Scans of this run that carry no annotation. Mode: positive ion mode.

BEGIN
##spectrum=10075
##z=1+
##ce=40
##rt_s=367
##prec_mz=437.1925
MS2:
303.1193  16
437.1921  999
END

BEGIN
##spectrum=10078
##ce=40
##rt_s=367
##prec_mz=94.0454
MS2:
62.0243  437
63.0231  57
67.0545  46
71.0295  999
72.0281  142
80.0350  36
82.0141  73
END

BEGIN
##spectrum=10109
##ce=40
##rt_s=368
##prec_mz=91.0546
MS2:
65.0390  182
73.0468  6
91.0545  999
END

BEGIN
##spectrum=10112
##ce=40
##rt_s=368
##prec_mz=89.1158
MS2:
71.0129  37
72.0448  999
72.0811  110
89.1160  563
END

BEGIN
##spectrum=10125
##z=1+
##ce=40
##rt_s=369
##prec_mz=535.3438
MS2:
73.0476  16
86.0964  14
123.9394  26
145.1213  12
163.1274  10
167.0569  14
184.0742  28
299.0619  34
494.6519  14
535.3447  999
END

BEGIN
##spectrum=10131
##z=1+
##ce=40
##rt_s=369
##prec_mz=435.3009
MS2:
119.0856  5
380.2504  46
381.2582  19
398.2601  23
399.2733  13
416.2709  16
417.2814  13
435.3056  999
END

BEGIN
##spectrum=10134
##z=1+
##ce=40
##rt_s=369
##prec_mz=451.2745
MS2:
80.0814  274
89.0601  747
107.0688  365
111.0433  328
114.0208  413
145.1219  736
155.0699  999
163.1322  575
217.1086  429
317.1970  883
355.0652  282
412.4299  324
END

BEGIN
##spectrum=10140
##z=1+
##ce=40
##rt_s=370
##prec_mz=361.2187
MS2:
244.2069  5
300.2880  8
361.2178  999
END

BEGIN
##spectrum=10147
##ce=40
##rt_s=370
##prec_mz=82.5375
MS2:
53.0392  31
55.0548  999
62.0245  60
71.0295  172
END

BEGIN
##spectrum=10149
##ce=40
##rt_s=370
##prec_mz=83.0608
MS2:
53.0024  58
53.0390  34
55.0547  999
56.0579  44
62.0244  62
71.0295  170
72.0280  31
END

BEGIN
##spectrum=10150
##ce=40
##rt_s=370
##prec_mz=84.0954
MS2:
53.0027  999
55.0552  467
56.0499  754
56.0583  768
63.0229  507
70.1028  321
END

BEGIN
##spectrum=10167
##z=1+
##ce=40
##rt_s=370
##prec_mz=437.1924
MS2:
303.1191  17
437.1918  999
END

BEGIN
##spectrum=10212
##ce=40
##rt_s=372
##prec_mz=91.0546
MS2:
65.0390  200
66.0427  10
91.0545  999
END

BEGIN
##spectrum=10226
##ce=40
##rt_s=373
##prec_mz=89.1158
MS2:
72.0448  999
72.0810  120
77.9984  48
87.0038  36
89.1160  689
END

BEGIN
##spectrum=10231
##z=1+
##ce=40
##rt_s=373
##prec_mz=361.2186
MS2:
300.2893  5
361.2184  999
END

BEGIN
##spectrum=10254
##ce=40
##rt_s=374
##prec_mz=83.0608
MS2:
53.0027  76
53.0391  34
55.0547  999
56.0579  41
71.0296  74
END

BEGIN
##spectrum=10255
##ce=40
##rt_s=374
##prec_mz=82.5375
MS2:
53.0391  42
55.0548  999
62.0245  31
71.0295  84
END

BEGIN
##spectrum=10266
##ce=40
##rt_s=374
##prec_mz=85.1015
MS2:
58.0661  452
67.0552  530
69.0708  999
END

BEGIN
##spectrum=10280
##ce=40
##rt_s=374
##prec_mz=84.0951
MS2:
53.0025  999
55.0548  429
56.0500  609
56.0578  625
64.0466  283
END

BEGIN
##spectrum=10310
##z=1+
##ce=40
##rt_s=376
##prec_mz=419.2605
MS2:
177.0888  6
419.2604  999
END

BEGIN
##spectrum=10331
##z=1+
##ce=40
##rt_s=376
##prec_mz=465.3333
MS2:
80.0497  826
112.8961  999
184.0744  876
END

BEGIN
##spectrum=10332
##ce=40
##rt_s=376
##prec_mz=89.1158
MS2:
72.0448  999
72.0810  90
73.0485  49
87.0034  48
89.1160  728
END

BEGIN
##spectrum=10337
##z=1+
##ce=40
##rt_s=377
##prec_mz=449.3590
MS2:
50.0377  6
50.0431  6
85.0289  19
96.9223  6
303.0657  6
337.2358  14
449.3651  999
END

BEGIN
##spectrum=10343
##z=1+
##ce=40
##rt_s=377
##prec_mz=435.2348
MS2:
84.0801  32
91.0536  24
119.0848  125
209.1325  25
213.9786  51
266.8893  25
303.0631  86
321.1712  30
435.2367  999
END

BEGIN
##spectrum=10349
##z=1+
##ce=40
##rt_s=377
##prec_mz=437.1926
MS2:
303.1209  15
437.1919  999
END

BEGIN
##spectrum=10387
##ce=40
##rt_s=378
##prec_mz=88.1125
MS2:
55.0547  14
60.0446  9
70.0656  27
72.0448  58
88.1124  999
END

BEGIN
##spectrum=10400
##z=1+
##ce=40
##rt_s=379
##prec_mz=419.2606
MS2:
418.9928  5
419.2606  999
END

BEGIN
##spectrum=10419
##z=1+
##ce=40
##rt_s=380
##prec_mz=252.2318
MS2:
55.0548  335
67.0548  334
69.0703  455
81.0704  469
83.0861  202
95.0858  433
97.1009  149
109.1013  243
116.1437  147
123.1168  171
193.1196  196
217.1947  485
235.2052  548
252.2302  999
END

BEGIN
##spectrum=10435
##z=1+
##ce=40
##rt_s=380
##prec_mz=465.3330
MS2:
57.0709  157
112.8960  128
114.8918  198
184.0727  333
199.9160  135
306.2760  157
324.2882  526
325.2730  177
465.3373  999
END

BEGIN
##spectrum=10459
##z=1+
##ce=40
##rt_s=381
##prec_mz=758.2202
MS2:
73.0472  985
91.0576  370
149.0445  395
167.0552  287
184.0729  595
225.0425  298
239.0944  227
281.0504  249
299.0610  999
300.0621  159
344.9756  193
355.0685  180
359.0272  252
429.0874  155
END

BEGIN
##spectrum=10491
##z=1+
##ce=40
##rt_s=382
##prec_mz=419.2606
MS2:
418.9926  6
419.0506  6
419.2609  999
END

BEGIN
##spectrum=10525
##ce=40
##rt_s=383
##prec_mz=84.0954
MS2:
53.0028  999
55.0546  316
56.0498  424
56.0580  782
67.0544  295
END

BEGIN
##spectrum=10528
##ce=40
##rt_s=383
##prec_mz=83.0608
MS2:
53.0027  61
53.0389  31
55.0547  999
56.0579  48
END

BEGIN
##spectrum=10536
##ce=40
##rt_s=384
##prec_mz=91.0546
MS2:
65.0391  178
79.0815  9
91.0545  999
END

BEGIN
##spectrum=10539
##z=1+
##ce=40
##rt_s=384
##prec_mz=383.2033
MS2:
57.0706  28
119.0845  17
193.1189  77
209.1511  31
212.2483  52
214.2522  27
267.1206  25
267.1902  34
303.0247  28
303.1046  22
327.1423  42
355.1891  13
371.3982  11
383.2016  999
END

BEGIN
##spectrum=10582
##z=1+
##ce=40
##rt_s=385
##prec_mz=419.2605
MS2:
177.0877  5
419.2605  999
END

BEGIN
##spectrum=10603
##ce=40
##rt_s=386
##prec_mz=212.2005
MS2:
55.0548  363
57.0704  221
69.0703  469
81.0702  177
83.0859  308
95.0856  191
97.0651  124
97.1015  320
100.0754  132
114.0914  129
121.1009  176
177.1634  444
195.1740  325
212.1996  999
END

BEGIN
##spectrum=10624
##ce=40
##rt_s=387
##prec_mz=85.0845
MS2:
57.0702  531
58.0655  495
67.0542  951
69.0336  317
69.0700  999
END

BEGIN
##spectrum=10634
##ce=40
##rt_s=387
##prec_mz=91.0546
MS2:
65.0391  186
91.0545  999
END

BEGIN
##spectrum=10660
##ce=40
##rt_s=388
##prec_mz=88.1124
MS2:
55.0547  12
60.0449  6
70.0653  28
72.0447  67
88.1123  999
END

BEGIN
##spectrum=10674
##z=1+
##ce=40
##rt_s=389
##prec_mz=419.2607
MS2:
266.2852  12
419.2607  999
END

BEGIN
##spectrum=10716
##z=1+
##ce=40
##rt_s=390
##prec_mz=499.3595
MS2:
96.0558  107
163.0721  180
177.0879  999
178.0903  56
179.1035  654
180.1052  44
193.1191  789
194.1214  55
209.1504  74
309.2022  519
310.2027  61
325.2329  100
441.3169  254
442.3167  43
END

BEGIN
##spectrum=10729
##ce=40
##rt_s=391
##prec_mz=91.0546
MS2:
65.0391  194
91.0545  999
END

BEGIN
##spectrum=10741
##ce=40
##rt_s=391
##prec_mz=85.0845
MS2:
57.0705  551
58.0656  324
67.0546  815
69.0701  999
71.0952  390
80.0673  352
END

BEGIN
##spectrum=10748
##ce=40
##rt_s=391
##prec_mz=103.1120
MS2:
58.0661  51
60.0449  38
60.0813  999
61.0846  936
75.1001  32
77.0388  41
88.0568  32
95.0495  45
END

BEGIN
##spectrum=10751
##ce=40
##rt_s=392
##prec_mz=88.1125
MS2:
55.0549  13
60.0448  6
70.0658  31
72.0448  58
88.1124  999
END

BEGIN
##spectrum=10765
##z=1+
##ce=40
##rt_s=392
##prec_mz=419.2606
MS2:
419.2607  999
END

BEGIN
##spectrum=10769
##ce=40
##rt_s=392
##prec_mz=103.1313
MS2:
58.0657  24
60.0813  425
61.0846  408
103.1314  999
END

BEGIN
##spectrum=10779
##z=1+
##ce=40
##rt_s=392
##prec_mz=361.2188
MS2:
129.0177  7
361.2185  999
END

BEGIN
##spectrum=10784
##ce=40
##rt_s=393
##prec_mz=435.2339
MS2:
80.0672  9
119.0833  13
154.1222  63
171.1494  51
301.3366  11
435.2279  999
END

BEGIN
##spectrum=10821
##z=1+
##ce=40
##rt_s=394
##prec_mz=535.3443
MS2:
55.0548  14
69.0700  20
81.0701  14
83.0854  17
86.0973  15
104.1069  31
184.0735  34
254.2463  27
256.2634  37
282.2776  15
299.0599  16
303.0906  17
528.2889  13
535.3443  999
END

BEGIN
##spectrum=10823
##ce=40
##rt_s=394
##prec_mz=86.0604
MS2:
58.0654  36
69.0340  39
69.0702  80
70.0408  36
80.0764  28
86.0604  999
END

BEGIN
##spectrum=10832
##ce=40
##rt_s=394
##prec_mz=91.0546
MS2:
65.0391  178
91.0545  999
END

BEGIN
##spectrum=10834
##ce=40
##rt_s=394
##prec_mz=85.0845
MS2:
57.0581  481
58.0660  425
67.0549  474
69.0340  401
69.0704  999
END

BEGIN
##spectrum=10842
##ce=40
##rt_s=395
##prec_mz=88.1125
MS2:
55.0548  12
70.0655  21
72.0448  50
88.1123  999
END

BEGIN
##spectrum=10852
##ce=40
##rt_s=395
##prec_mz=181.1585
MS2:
55.0548  626
67.0548  224
69.0704  484
81.0702  400
83.0496  219
83.0859  414
93.0703  219
95.0859  280
97.0649  325
97.1013  215
107.0858  266
111.0807  206
163.1478  451
181.1573  999
END

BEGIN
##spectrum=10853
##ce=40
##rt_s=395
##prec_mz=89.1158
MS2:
59.0755  44
72.0448  999
72.0810  110
89.1161  924
END

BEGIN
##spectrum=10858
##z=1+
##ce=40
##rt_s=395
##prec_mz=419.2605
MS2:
418.9945  6
419.2605  999
END

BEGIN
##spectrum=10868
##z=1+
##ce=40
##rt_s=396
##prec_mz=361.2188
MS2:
361.0074  6
361.2185  999
361.3861  7
361.4313  6
END

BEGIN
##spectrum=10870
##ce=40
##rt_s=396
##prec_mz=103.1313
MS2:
58.0655  22
60.0813  355
61.0845  377
75.1007  13
103.1315  999
END

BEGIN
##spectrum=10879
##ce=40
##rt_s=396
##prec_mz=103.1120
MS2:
60.0813  999
61.0845  947
END

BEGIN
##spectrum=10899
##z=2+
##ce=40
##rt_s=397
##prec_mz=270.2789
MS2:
55.0546  11
57.0704  64
69.0700  16
71.0859  23
74.0604  24
83.0852  10
85.1015  8
88.0760  91
95.0852  9
97.1009  9
102.0918  51
116.1065  16
139.0719  28
270.2782  999
END

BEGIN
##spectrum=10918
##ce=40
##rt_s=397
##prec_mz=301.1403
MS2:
57.0702  42
69.0695  19
70.0650  31
88.0756  58
106.0412  19
282.2756  30
284.2906  29
301.1404  999
END

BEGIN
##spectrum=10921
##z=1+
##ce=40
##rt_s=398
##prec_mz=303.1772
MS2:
58.0655  8
88.0756  7
91.0548  23
212.2374  8
303.1772  999
END

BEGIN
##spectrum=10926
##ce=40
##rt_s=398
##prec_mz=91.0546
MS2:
65.0391  180
91.0545  999
END

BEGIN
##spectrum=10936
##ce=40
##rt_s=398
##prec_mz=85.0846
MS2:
57.0706  462
69.0340  425
69.0700  999
END

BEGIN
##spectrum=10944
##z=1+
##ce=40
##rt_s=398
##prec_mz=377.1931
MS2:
57.0701  31
133.0572  15
216.0345  13
302.1806  21
303.0465  19
359.2856  29
377.1895  999
END

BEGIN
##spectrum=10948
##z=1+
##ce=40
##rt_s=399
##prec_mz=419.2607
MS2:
418.9960  5
419.2607  999
END

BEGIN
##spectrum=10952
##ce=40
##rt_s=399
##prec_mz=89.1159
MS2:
72.0448  999
72.0813  80
89.1160  890
END

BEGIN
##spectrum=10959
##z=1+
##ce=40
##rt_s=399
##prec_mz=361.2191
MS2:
361.0080  5
361.2188  999
361.3868  7
361.4333  6
END

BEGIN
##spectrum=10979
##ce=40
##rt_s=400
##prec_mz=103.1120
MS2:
58.0655  45
59.0688  30
60.0813  999
61.0846  883
75.1003  52
END

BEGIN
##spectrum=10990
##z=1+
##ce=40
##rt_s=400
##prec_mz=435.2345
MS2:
149.0232  17
154.1216  17
171.1484  14
198.1405  6
209.1325  11
214.9350  10
303.0546  15
377.4127  7
393.2921  8
435.2306  999
END

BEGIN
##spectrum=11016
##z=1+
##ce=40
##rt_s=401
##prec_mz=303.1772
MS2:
58.0655  6
88.0754  6
91.0548  21
212.2365  6
303.1772  999
END

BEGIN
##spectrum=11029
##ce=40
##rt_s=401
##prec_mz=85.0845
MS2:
57.0707  827
58.0658  965
67.0550  999
69.0706  932
END

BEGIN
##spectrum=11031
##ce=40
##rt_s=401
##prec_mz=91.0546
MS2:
65.0391  160
78.8986  10
80.0701  14
91.0545  999
END

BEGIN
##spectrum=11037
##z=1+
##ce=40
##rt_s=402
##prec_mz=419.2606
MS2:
418.9924  5
419.2608  999
419.4713  5
END

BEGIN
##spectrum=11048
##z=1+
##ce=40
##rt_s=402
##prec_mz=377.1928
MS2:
57.0702  15
153.0709  14
319.3734  11
340.1800  10
350.2903  13
377.1910  999
END

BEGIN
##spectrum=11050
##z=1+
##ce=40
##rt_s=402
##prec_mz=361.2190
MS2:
361.2187  999
361.3848  8
361.4290  7
END

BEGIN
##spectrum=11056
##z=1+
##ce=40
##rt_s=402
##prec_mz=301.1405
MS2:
57.0702  41
67.0549  19
70.0650  37
71.0858  19
80.0866  17
88.0757  36
98.9183  54
102.0919  22
106.0867  37
139.9158  21
189.0133  30
202.8001  20
284.2905  48
301.1409  999
END

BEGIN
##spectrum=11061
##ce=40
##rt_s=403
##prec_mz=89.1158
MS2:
72.0448  982
72.0813  88
89.1161  999
END

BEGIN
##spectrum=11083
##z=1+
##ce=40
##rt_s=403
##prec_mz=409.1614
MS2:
86.0958  17
114.8923  23
206.2342  11
382.2394  32
409.1617  999
END

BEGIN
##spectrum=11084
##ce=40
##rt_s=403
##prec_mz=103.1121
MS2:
58.0659  65
60.0813  963
61.0846  999
75.1004  46
END

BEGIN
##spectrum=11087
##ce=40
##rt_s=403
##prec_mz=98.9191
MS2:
55.0548  408
57.0706  826
58.0656  551
81.0707  521
98.9196  999
END

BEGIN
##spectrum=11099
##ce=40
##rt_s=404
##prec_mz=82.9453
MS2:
53.0027  58
53.0392  37
55.0548  999
56.0582  33
82.9452  144
END

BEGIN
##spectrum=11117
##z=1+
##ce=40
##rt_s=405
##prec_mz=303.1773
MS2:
58.0659  7
91.0545  18
212.2370  6
303.1772  999
END

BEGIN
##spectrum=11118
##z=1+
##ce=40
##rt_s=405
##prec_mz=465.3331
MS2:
72.8813  161
84.0809  227
112.8957  748
114.8932  459
294.3116  999
303.0242  420
312.3232  401
END

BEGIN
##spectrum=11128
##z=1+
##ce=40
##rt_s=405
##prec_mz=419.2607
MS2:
418.9931  6
419.2607  999
419.4658  8
END

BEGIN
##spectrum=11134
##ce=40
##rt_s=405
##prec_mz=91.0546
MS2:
65.0391  201
91.0546  999
END

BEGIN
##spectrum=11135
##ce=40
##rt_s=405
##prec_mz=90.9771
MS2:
65.0392  999
79.7404  69
86.8953  59
88.4124  62
END

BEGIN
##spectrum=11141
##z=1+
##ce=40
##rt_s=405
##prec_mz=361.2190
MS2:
361.2185  999
361.3885  5
361.4303  7
END

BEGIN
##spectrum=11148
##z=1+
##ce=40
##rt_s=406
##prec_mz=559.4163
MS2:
96.0554  85
163.0736  167
177.0882  999
178.0908  47
179.1035  613
193.1193  713
194.1218  56
209.1508  71
309.2025  541
310.2035  52
325.2337  85
367.2451  68
441.3190  532
442.3175  98
END

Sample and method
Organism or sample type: Homo sapiens
Instrument: Thermo Q Exactive HF-X Orbitrap
Study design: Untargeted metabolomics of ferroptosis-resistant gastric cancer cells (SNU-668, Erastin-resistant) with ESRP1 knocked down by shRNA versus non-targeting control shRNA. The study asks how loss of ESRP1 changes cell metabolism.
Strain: SNU-668 Erastin-resistant
Method: positive ion mode
Material: gastric cancer cells
Genotype: ESRP1 knockdown (shRNA)
Run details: sample source: siESRP1_1
Data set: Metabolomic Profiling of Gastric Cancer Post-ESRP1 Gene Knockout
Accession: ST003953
